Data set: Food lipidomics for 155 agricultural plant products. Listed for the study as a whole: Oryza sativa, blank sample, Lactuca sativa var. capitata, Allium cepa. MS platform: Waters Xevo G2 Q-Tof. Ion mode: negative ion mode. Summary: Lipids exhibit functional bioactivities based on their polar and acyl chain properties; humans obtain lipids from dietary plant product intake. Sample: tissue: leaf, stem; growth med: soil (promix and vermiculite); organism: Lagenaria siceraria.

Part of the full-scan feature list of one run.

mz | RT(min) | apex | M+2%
257.817 | 0.80 | 6.8e2 | -
195.815 | 0.80 | 5.3e2 | -
144.884 | 0.80 | 2.6e2 | -
206.971 | 0.80 | 2.2e2 | -
195.810 | 0.80 | 6.5e2 | -
127.870 | 0.80 | 2.7e2 | -
137.008 | 0.81 | 2.5e2 | -
158.979 | 0.81 | 2.8e2 | -
341.047 | 0.82 | 2.2e2 | -
467.952 | 0.82 | 3.1e2 | -
162.839 | 0.84 | 3.5e2 | -
136.052 | 0.84 | 2.2e2 | -
199.804 | 0.84 | 4.8e2 | -
257.818 | 0.86 | 4.6e2 | -
465.953 | 0.86 | 2.6e2 | -
206.972 | 0.86 | 2.3e2 | -
160.841 | 0.87 | 3.4e2 | -
125.874 | 0.87 | 2.0e2 | -
100.934 | 0.88 | 5.0e2 | -
342.089 | 0.88 | 2.1e2 | -
299.867 | 0.88 | 2.0e2 | -
261.892 | 0.88 | 5.0e2 | -
220.846 | 0.88 | 2.3e2 | -
121.039 | 0.89 | 2.7e2 | -
137.011 | 0.89 | 2.3e2 | -
123.056 | 0.89 | 1.9e2 | -
322.714 | 0.90 | 6.3e2 | -
263.892 | 0.90 | 2.2e2 | -
210.951 | 0.91 | 3.1e2 | -
467.942 | 0.91 | 2.1e2 | -
106.042 | 0.91 | 2.0e2 | -
180.838 | 0.92 | 4.8e2 | -
669.464 | 0.92 | 2.1e2 | -
142.880 | 0.92 | 2.0e2 | -
127.869 | 0.92 | 2.4e2 | -
305.936 | 0.92 | 2.2e2 | -
136.053 | 0.93 | 2.8e2 | -
109.039 | 0.93 | 3.9e2 | -
342.094 | 0.93 | 2.6e2 | -
180.841 | 0.94 | 6.6e2 | -
144.879 | 0.95 | 3.0e2 | -
303.941 | 0.95 | 1.9e2 | -
257.820 | 0.96 | 6.1e2 | -
109.042 | 0.96 | 5.4e2 | -
160.839 | 0.96 | 4.0e2 | -
322.716 | 0.96 | 3.4e2 | -
162.842 | 0.96 | 3.3e2 | -
187.862 | 0.96 | 2.1e2 | -
297.873 | 0.97 | 3.6e2 | -
144.921 | 0.97 | 2.2e2 | -
263.895 | 0.97 | 2.0e2 | -
221.840 | 0.98 | 7.0e2 | -
265.148 | 0.98 | 3.0e2 | -
142.885 | 0.98 | 2.2e2 | -
299.871 | 0.98 | 2.2e2 | -
106.043 | 0.98 | 1.9e2 | -
125.874 | 0.99 | 4.0e2 | -
199.806 | 1.00 | 4.8e2 | -
158.979 | 1.00 | 2.7e2 | -
144.925 | 1.00 | 2.5e2 | -
259.817 | 1.00 | 2.2e2 | -
180.843 | 1.02 | 5.2e2 | -
303.941 | 1.02 | 1.9e2 | -
130.042 | 1.04 | 3.5e2 | -
255.825 | 1.04 | 7.3e2 | -
465.952 | 1.04 | 2.0e2 | -
210.952 | 1.05 | 3.3e2 | -
142.883 | 1.05 | 2.2e2 | -
137.010 | 1.05 | 6.6e2 | -
134.991 | 1.06 | 2.2e2 | -
158.974 | 1.06 | 1.9e2 | -
322.721 | 1.07 | 3.4e2 | -
180.840 | 1.07 | 7.3e2 | -
109.042 | 1.08 | 7.4e2 | -
256.952 | 1.08 | 2.0e2 | -
299.869 | 1.08 | 2.0e2 | -
162.844 | 1.09 | 3.3e2 | -
227.870 | 1.09 | 2.7e2 | -
263.892 | 1.09 | 2.5e2 | -
142.884 | 1.09 | 1.9e2 | -
217.852 | 1.09 | 1.9e2 | -
303.938 | 1.10 | 3.0e2 | -
160.842 | 1.11 | 4.2e2 | -
305.936 | 1.11 | 2.6e2 | -
180.842 | 1.12 | 7.2e2 | -
341.916 | 1.12 | 3.2e2 | -
123.057 | 1.12 | 2.1e2 | -
255.821 | 1.13 | 6.1e2 | -
106.040 | 1.14 | 2.1e2 | -
187.863 | 1.14 | 2.2e2 | -
121.044 | 1.15 | 2.6e2 | -
223.841 | 1.15 | 2.0e2 | -
144.881 | 1.16 | 3.6e2 | -
261.896 | 1.16 | 3.4e2 | -
162.840 | 1.16 | 3.1e2 | -
199.807 | 1.17 | 3.7e2 | -
324.713 | 1.17 | 2.2e2 | -
144.921 | 1.17 | 2.7e2 | -
162.845 | 1.17 | 2.5e2 | -
160.846 | 1.17 | 2.1e2 | -
